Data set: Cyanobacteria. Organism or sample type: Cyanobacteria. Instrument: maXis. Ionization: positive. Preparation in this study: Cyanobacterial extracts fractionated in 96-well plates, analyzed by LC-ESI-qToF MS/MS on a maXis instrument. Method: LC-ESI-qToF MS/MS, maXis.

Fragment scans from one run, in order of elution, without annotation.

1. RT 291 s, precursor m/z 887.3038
# ProductMz;height
156.139;20
210.186;12
213.083;11
217.065;12
239.079;16
271.110;49
288.135;11
426.239;84
427.244;26
428.238;39
444.251;100
445.257;27
446.246;37
447.254;12

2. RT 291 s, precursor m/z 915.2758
# ProductMz;height
234.145;8
466.233;66
467.237;34
468.232;100
469.234;35
470.236;7

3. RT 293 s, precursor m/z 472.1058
# ProductMz;height
234.147;12
235.149;37
236.155;8
276.089;8
281.075;8
302.063;14
318.904;7
343.161;10
426.257;9
430.360;7
461.788;8
468.235;9
469.235;100
470.237;24

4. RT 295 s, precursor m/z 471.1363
# ProductMz;height
155.837;6
234.145;41
235.148;13
254.975;5
296.907;5
301.175;6
302.056;5
305.991;6
378.822;5
451.234;5
468.229;100
469.233;57
469.294;5

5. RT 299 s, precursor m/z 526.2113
# ProductMz;height
193.106;73
223.136;100
226.957;73
236.169;82
271.036;72
294.915;88
295.038;76
372.362;66
407.346;72
410.868;64
451.242;69
468.195;72
471.309;75
519.662;66

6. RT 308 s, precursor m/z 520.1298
# ProductMz;height
159.083;73
161.019;66
194.092;89
226.891;81
286.156;68
306.858;71
318.918;65
324.985;84
341.246;65
377.220;100
387.029;74
396.917;69
458.829;74
507.493;74

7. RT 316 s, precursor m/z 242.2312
# ProductMz;height
98.107;25
113.135;29
128.950;22
143.996;24
148.194;26
162.975;100
164.962;28
165.978;64
180.985;74
199.978;28
202.936;28
210.013;28
221.081;25

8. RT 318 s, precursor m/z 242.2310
# ProductMz;height
89.961;73
107.971;84
134.974;41
138.978;53
159.066;42
162.973;83
164.970;89
165.971;52
178.937;46
180.049;45
180.984;100
189.010;55
199.003;42
210.143;46

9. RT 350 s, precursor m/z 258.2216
# ProductMz;height
103.000;41
150.952;38
151.150;48
152.969;43
173.153;45
178.946;41
181.123;41
189.085;38
198.979;43
200.117;39
224.149;49
239.251;39
240.204;49
256.299;100

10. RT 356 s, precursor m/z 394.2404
# ProductMz;height
142.931;55
149.022;55
220.915;55
230.933;72
245.937;68
258.148;62
258.893;65
315.157;62
315.860;58
325.942;72
342.031;100
348.915;58
376.272;60
392.312;60

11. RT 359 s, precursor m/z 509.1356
# ProductMz;height
179.138;15
191.088;18
246.112;17
309.978;14
319.877;20
394.034;19
395.232;15
438.191;27
440.909;15
448.209;20
451.224;16
463.211;17
471.830;15
507.295;100

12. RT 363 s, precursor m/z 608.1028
# ProductMz;height
246.182;5
302.209;17
330.203;11
331.205;6
362.228;20
363.234;7
390.225;16
546.219;5
548.221;5
606.239;100

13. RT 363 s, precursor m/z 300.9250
# ProductMz;height
90.035;15
129.138;16
148.127;22
162.974;30
165.978;100
166.984;14
167.071;18
167.974;48
168.988;15
220.933;16
240.990;15
268.011;28
269.010;15
283.179;16

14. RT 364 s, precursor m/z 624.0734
# ProductMz;height
226.952;9
318.828;9
321.060;9
322.973;100
323.977;27
324.973;24
380.954;9
418.884;10
423.794;9
427.971;10
517.149;12
579.128;10
619.676;14
622.216;16

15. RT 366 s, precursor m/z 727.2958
# ProductMz;height
158.963;100
220.942;67
226.958;62
248.205;72
261.137;64
307.174;62
349.901;58
371.159;68
395.264;64
633.786;59
641.323;64
661.263;59
724.516;62
724.584;62

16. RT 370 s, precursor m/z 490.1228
# ProductMz;height
140.067;51
195.056;56
254.024;67
288.921;73
366.927;62
383.140;68
411.136;73
421.225;54
448.286;60
455.882;65
459.437;52
487.258;50
487.320;100
487.376;52

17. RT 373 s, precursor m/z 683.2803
# ProductMz;height
227.132;64
246.106;59
276.153;60
282.911;69
294.950;59
301.149;60
316.193;66
382.961;67
474.939;67
483.973;62
662.442;67
679.487;100
680.486;64
681.388;70

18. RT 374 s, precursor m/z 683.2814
# ProductMz;height
188.123;75
215.094;58
245.076;61
247.190;64
271.159;78
389.909;61
402.833;58
441.318;58
477.871;66
518.997;68
604.349;62
665.476;65
679.483;69
680.456;100

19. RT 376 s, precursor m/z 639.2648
# ProductMz;height
59.944;96
169.076;77
226.947;90
303.141;75
307.973;92
320.856;90
365.194;73
375.188;81
450.961;96
480.546;77
555.307;87
581.352;90
619.537;100
637.264;77

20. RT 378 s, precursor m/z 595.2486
# ProductMz;height
201.058;13
227.123;24
280.060;13
301.248;13
311.194;14
317.115;100
318.115;50
318.141;25
319.111;35
347.174;14
356.995;15
479.234;14
513.336;22
593.367;14

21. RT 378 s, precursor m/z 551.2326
# ProductMz;height
185.075;47
193.149;45
215.097;43
220.933;51
223.157;64
258.135;54
261.127;48
269.938;48
271.076;100
287.141;44
470.124;53
471.169;44
481.223;51
487.996;55

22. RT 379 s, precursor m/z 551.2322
# ProductMz;height
119.047;46
215.092;73
271.074;61
271.143;45
271.920;49
287.146;100
301.139;51
331.173;49
333.222;52
355.133;51
371.163;46
461.025;68
533.410;48
549.300;47

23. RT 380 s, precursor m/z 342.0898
# ProductMz;height
155.105;8
243.987;7
265.218;5
283.896;6
295.884;6
297.876;5
301.142;100
301.193;9
301.860;5
301.888;5
302.092;5
302.145;17
312.826;6
340.177;7

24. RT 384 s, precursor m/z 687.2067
# ProductMz;height
237.092;21
301.145;36
395.237;22
439.272;25
460.380;26
476.264;31
567.316;100
568.316;25
627.340;56
628.347;32
683.429;53
684.437;45
685.442;56
685.483;27

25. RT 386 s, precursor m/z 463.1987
# ProductMz;height
111.039;33
157.077;55
163.136;33
171.064;36
177.111;44
189.099;44
303.020;35
319.913;42
337.158;100
374.140;30
377.191;39
378.197;43
378.232;35
397.916;33

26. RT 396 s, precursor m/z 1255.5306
# ProductMz;height
133.980;4
156.913;4
226.950;4
294.203;4
639.398;100
639.507;6
640.406;50
640.478;4
641.411;5
1116.054;4
1151.732;5

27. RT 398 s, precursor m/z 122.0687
# ProductMz;height
84.977;39
102.045;47
104.008;51
106.066;100
107.073;86
108.074;45
112.956;45

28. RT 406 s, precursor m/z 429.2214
# ProductMz;height
121.101;64
127.882;57
172.032;70
187.933;55
226.953;100
255.944;60
282.906;61
287.183;60
294.275;65
327.880;57
361.701;78
370.885;64
371.184;82
385.178;56

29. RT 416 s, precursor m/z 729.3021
# ProductMz;height
243.949;21
273.141;19
274.159;15
305.177;13
381.203;100
382.209;32
389.857;16
393.891;13
410.243;66
411.250;21
421.253;13
431.274;13
448.243;15
727.459;45

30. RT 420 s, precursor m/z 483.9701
# ProductMz;height
178.121;20
180.097;18
188.065;19
226.945;21
309.213;18
350.161;20
357.198;19
380.014;19
396.059;100
398.056;45
414.063;20
467.353;30
481.260;74
482.267;27

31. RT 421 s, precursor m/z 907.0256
# ProductMz;height
132.995;6
135.115;5
363.313;7
381.019;6
433.315;5
484.082;100
485.084;45
486.080;43
487.081;18
488.005;6
488.072;12
793.736;5
796.272;6
904.574;8

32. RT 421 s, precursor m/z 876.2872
# ProductMz;height
301.206;37
309.203;30
325.058;37
397.220;37
412.153;32
484.205;37
537.255;30
593.280;100
594.273;45
668.046;35
722.365;70
723.361;53
777.387;39
874.569;34

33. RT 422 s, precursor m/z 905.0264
# ProductMz;height
95.045;7
107.968;7
113.963;7
197.976;7
270.975;6
294.929;7
484.081;100
485.089;44
486.081;43
487.082;8
714.825;6
815.197;7
817.852;6
853.517;8

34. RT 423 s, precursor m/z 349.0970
# ProductMz;height
128.947;47
209.947;62
218.049;53
230.968;50
270.310;52
271.318;47
278.896;52
288.897;67
309.205;100
309.675;60
333.327;46
347.125;49
347.214;48
347.261;46

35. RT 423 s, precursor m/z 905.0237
# ProductMz;height
162.028;4
177.091;5
288.887;4
361.044;4
484.082;100
485.085;38
486.080;45
487.085;9
695.382;4
769.333;4
836.869;4

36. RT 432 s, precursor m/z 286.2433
# ProductMz;height
112.120;39
131.987;37
151.076;25
175.034;27
181.161;28
212.141;32
218.931;28
218.973;30
220.929;26
241.237;29
263.130;32
266.281;30
268.308;38
284.330;100

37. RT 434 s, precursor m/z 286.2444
# ProductMz;height
130.967;45
137.132;45
146.115;46
149.023;58
158.960;49
167.137;46
183.041;58
220.936;100
226.008;48
229.211;46
243.005;45
268.301;53
269.012;57
284.332;78

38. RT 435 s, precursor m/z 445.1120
# ProductMz;height
140.073;7
162.982;5
174.924;5
211.851;5
262.166;5
303.036;5
324.122;6
340.143;100
341.147;13
341.983;6
367.288;6
425.261;6
443.265;5
443.331;15

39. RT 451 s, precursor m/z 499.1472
# ProductMz;height
129.049;68
158.992;66
226.952;75
319.132;64
328.201;57
338.161;100
355.165;60
370.170;64
395.219;74
424.892;69
428.901;61
457.216;61
496.579;77
497.307;68

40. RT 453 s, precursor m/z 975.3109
# ProductMz;height
158.965;6
226.952;6
228.955;5
337.158;8
338.162;23
339.165;9
499.262;100
500.223;6
500.265;19
501.261;11
502.259;5
634.923;6
646.125;6
918.398;6

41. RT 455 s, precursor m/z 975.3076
# ProductMz;height
158.967;8
217.074;7
226.952;12
237.913;7
272.139;8
338.166;27
339.166;7
384.734;6
387.132;10
473.665;8
499.265;100
500.265;31
803.668;6
807.272;8

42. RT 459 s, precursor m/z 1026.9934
# ProductMz;height
226.951;11
315.170;12
377.098;71
378.094;9
379.094;38
514.789;8
544.078;100
545.085;31
546.081;57
547.082;13
548.081;11
911.463;9
922.244;9
966.874;8

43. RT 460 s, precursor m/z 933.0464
# ProductMz;height
226.956;5
377.097;39
378.095;9
379.095;14
380.096;6
452.109;100
453.111;21
454.109;55
455.112;14
503.245;6
544.079;37
545.080;17
546.079;17
547.080;11

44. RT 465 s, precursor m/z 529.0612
# ProductMz;height
201.943;41
203.939;34
211.937;82
212.940;13
213.934;40
296.053;100
297.057;24
298.054;38
299.053;13
302.922;21
304.916;12
417.054;11
526.284;9
527.312;11

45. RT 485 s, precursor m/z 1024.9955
# ProductMz;height
288.924;8
377.096;49
378.100;19
379.092;21
380.101;7
425.221;4
505.114;4
544.082;100
544.151;8
545.083;23
546.080;50
547.080;10
548.071;5
900.342;4

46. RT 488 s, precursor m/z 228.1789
# ProductMz;height
97.102;42
107.949;37
128.951;41
143.932;46
145.087;39
145.930;100
163.938;79
170.086;51
177.129;46
186.955;70
188.960;46
189.986;38
198.899;38
210.224;42

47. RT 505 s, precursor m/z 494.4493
# ProductMz;height
122.107;63
196.007;61
226.948;71
288.922;94
306.933;56
355.107;57
370.975;53
395.858;51
411.185;47
445.192;100
446.186;49
453.006;52
491.314;52
491.794;73

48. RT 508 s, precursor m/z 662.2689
# ProductMz;height
176.067;24
176.126;17
217.010;14
255.120;56
287.161;13
289.937;13
325.148;13
352.172;100
353.172;34
354.192;15
358.976;13
362.938;13
554.257;14
634.363;14

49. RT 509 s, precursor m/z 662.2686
# ProductMz;height
176.068;16
177.078;9
226.954;13
242.925;8
245.110;9
255.026;7
255.120;73
342.889;8
350.153;9
352.171;100
353.173;22
525.324;8
554.272;7
628.916;9

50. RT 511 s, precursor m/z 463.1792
# ProductMz;height
129.052;64
218.082;69
233.073;69
265.179;57
266.997;75
311.932;61
353.294;72
357.202;100
371.896;69
393.229;67
415.190;59
433.192;77
460.774;57
461.351;59

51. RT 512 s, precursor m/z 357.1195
# ProductMz;height
220.933;20
241.037;19
243.080;23
246.079;19
246.302;20
271.913;21
288.924;52
293.735;22
333.328;20
337.188;20
341.179;25
354.416;20
355.228;22
355.280;100

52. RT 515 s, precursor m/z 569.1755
# ProductMz;height
157.086;28
158.962;24
221.146;25
226.952;62
246.102;100
247.104;44
294.939;41
363.933;25
379.278;30
430.915;56
436.878;26
440.179;26
495.828;26
528.788;24

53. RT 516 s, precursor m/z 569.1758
# ProductMz;height
158.968;11
226.951;24
246.103;100
247.108;39
294.939;10
295.080;10
296.082;10
362.924;26
362.962;11
407.200;10
409.210;11
457.179;12
548.347;10
559.307;10

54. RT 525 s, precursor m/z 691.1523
# ProductMz;height
158.964;93
181.023;100
216.925;62
226.950;79
362.287;64
369.134;73
391.162;62
414.967;64
424.185;62
460.287;60
559.750;82
581.825;60
604.743;64
689.436;96

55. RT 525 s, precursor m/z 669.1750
# ProductMz;height
76.096;16
147.118;17
175.018;20
181.025;63
182.029;24
189.030;28
227.048;24
245.094;23
283.108;21
313.117;100
314.124;24
369.181;40
557.199;26
613.266;83

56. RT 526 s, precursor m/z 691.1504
# ProductMz;height
231.935;81
269.216;86
269.964;72
270.972;69
292.930;85
354.904;100
430.908;74
471.270;90
489.912;72
520.206;78
607.051;72
607.884;69
655.439;69
659.874;69

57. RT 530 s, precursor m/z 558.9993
# ProductMz;height
278.895;84
288.917;84
301.208;79
302.002;77
302.211;57
319.229;86
355.650;63
373.099;59
388.876;71
389.014;82
417.248;84
421.107;68
543.376;64
556.340;100

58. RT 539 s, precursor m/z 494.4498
# ProductMz;height
158.960;86
226.952;74
270.324;70
288.930;89
361.235;63
362.931;65
364.434;88
373.217;100
404.834;63
437.236;70
442.286;65
463.701;96
487.518;67
489.819;81

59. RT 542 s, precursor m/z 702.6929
# ProductMz;height
226.952;100
360.886;27
362.924;49
368.885;23
397.234;25
430.910;62
432.914;27
486.117;29
498.891;25
566.887;40
567.906;23
634.774;23
635.105;25
700.004;24

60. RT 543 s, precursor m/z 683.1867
# ProductMz;height
147.115;35
175.019;46
181.028;100
227.045;51
259.109;24
283.112;28
313.118;58
369.182;87
487.121;24
543.193;38
599.244;25
627.284;85
628.297;27
629.289;26

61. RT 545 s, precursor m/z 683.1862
# ProductMz;height
147.116;17
175.015;33
181.026;100
227.048;26
231.076;24
257.058;17
283.112;46
313.119;60
369.181;65
370.186;25
543.191;32
599.247;13
627.283;79
628.283;20

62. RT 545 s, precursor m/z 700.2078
# ProductMz;height
164.906;57
226.953;59
227.051;57
271.077;59
288.921;60
358.946;63
370.178;59
430.914;91
439.907;72
498.911;83
656.321;59
665.361;56
683.342;100
684.340;81

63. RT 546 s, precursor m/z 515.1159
# ProductMz;height
157.134;15
226.952;29
246.868;16
262.035;18
309.897;15
327.198;17
353.127;100
354.133;40
355.132;39
380.031;17
382.304;18
462.677;15
512.824;17
513.282;20

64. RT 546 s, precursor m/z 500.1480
# ProductMz;height
138.041;7
226.952;14
228.959;7
265.243;8
294.944;10
308.295;9
337.155;100
337.199;15
338.159;34
339.158;8
388.861;8
463.786;9
497.385;10
498.319;8

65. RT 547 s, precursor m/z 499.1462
# ProductMz;height
226.950;20
271.326;4
323.139;6
337.156;100
338.161;29
339.166;5
362.924;6
434.203;4
495.553;4
496.339;4
496.573;6

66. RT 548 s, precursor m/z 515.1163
# ProductMz;height
132.986;8
150.910;10
226.951;12
242.925;8
243.942;9
343.233;13
353.127;100
354.136;17
355.125;8
356.126;14
361.878;8
449.130;8
461.133;9
495.411;8

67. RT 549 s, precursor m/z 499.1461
# ProductMz;height
110.109;12
184.207;8
212.977;9
226.952;24
276.703;9
294.939;13
337.154;100
338.158;23
433.022;10
468.302;9
495.568;21
496.571;17
497.330;10
497.579;17

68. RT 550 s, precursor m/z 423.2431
# ProductMz;height
171.963;77
179.964;100
189.055;67
216.908;77
220.935;55
226.959;86
233.920;95
245.912;64
263.079;58
271.156;58
288.921;83
331.938;68
334.146;59
420.238;55

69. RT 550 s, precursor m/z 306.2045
# ProductMz;height
77.054;69
86.991;57
158.010;57
168.972;63
193.776;56
205.159;60
220.912;56
236.990;51
255.294;53
280.899;54
303.897;64
304.108;67
304.258;70
304.292;100

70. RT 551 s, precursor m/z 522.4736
# ProductMz;height
170.037;78
184.893;60
221.134;63
270.314;100
288.921;68
295.220;60
311.289;57
315.179;66
341.233;71
473.428;62
485.389;60
485.779;60
496.297;66
519.838;71

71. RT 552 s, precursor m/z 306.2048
# ProductMz;height
159.991;85
228.077;100
304.299;75

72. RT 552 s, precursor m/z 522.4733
# ProductMz;height
207.079;51
237.110;68
237.131;61
239.088;54
270.314;100
315.178;96
388.837;61
430.210;52
448.270;58
455.275;59
457.013;52
474.853;49
485.288;73
520.219;55

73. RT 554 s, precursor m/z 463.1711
# ProductMz;height
262.996;76
333.350;74
392.138;67
393.163;81
403.754;68
460.360;87
461.150;65
461.334;100

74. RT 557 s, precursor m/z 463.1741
# ProductMz;height
201.038;63
220.823;90
242.281;79
275.139;100
288.921;61
311.198;61
326.960;68
333.052;63
341.098;63
373.207;76
377.180;63
382.124;86
398.107;68
416.209;63

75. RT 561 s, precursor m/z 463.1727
# ProductMz;height
197.076;49
209.118;30
226.131;35
242.287;34
270.324;30
294.824;32
352.001;35
385.236;100
402.355;39
403.318;30
411.734;33
425.817;45
461.235;34
461.291;41

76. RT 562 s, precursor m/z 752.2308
# ProductMz;height
158.965;9
174.065;12
226.951;9
354.061;10
444.876;10
483.847;9
684.408;11
693.344;11
709.379;100
709.454;9
710.384;55
711.380;36
712.389;39
713.375;13

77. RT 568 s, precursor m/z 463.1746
# ProductMz;height
99.041;63
174.102;67
214.249;55
226.946;100
276.160;66
290.134;59
304.873;75
311.286;55
337.158;63
393.206;84
396.017;56
443.736;56
461.144;64
461.232;59

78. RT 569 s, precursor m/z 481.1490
# ProductMz;height
189.044;76
197.977;89
226.251;80
239.235;80
243.093;80
287.155;100
366.809;85
384.739;80
403.342;85
415.109;80
439.148;87
445.809;100
478.534;73
479.153;73

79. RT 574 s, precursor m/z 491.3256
# ProductMz;height
138.130;7
183.066;6
203.139;7
219.174;100
220.181;25
240.274;7
242.276;8
267.078;7
268.958;7
280.093;9
288.922;9
311.307;7
331.170;7
420.210;6

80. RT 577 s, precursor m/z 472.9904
# ProductMz;height
116.052;17
128.145;7
172.115;41
219.994;6
265.160;6
265.961;11
268.021;7
268.936;6
318.335;7
373.214;8
437.216;7
470.285;14
471.106;100
471.284;8

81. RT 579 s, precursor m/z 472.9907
# ProductMz;height
128.152;9
172.117;32
200.952;16
209.193;11
271.983;9
281.318;8
317.920;8
340.680;7
355.168;9
444.861;9
470.284;8
471.104;100
471.248;11
471.340;14

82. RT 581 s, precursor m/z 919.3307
# ProductMz;height
226.951;100
285.963;63
288.918;55
430.912;88
465.234;49
552.085;62
598.760;51
651.869;50
677.292;54
678.295;51
806.899;68
826.189;52
900.454;50
917.534;55

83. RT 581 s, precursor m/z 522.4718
# ProductMz;height
116.049;46
184.892;45
226.950;86
270.316;89
271.319;81
273.005;66
311.038;45
317.327;46
375.124;57
388.853;100
394.787;60
465.517;43
485.307;44
519.309;71

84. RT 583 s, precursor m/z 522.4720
# ProductMz;height
173.009;39
190.127;51
270.316;100
286.216;42
298.310;51
335.185;37
350.275;37
379.136;42
407.173;37
433.309;39
437.320;36
456.896;51
502.731;40
520.582;63

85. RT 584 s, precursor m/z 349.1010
# ProductMz;height
122.093;32
128.953;40
148.056;37
159.122;36
215.060;37
226.951;28
238.910;41
300.881;38
346.398;29
347.126;100
347.191;34

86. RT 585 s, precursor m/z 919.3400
# ProductMz;height
167.146;43
226.948;48
375.263;44
410.312;47
446.811;56
477.283;45
562.227;46
581.760;42
591.262;100
592.267;81
713.150;42
789.995;46
807.708;46
833.559;54

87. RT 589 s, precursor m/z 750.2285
# ProductMz;height
226.946;9
339.175;6
618.491;5
654.331;7
695.337;13
709.379;100
709.501;6
710.382;50
711.373;49
712.382;31
712.466;6
713.385;6
747.554;7
747.853;6

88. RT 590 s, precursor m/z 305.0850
# ProductMz;height
158.962;42
179.953;40
203.166;44
216.876;82
239.002;47
244.109;49
303.104;100
303.139;80

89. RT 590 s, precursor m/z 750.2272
# ProductMz;height
226.951;6
314.144;5
387.231;5
653.305;5
693.341;5
709.378;100
710.382;30
711.374;53
712.380;24
713.397;5
714.402;5
747.539;5
748.435;6
748.575;9

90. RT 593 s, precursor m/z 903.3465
# ProductMz;height
226.950;95
294.939;44
504.246;29
531.245;33
634.871;37
771.852;26
807.519;24
809.539;31
825.533;85
827.529;30
854.523;25
885.556;100
886.559;67
887.565;39

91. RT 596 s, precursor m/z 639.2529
# ProductMz;height
158.963;44
226.954;100
231.157;36
249.059;40
284.266;37
298.929;37
363.930;41
430.930;35
505.455;73
530.791;36
556.342;47
593.749;41
617.892;52
637.452;37
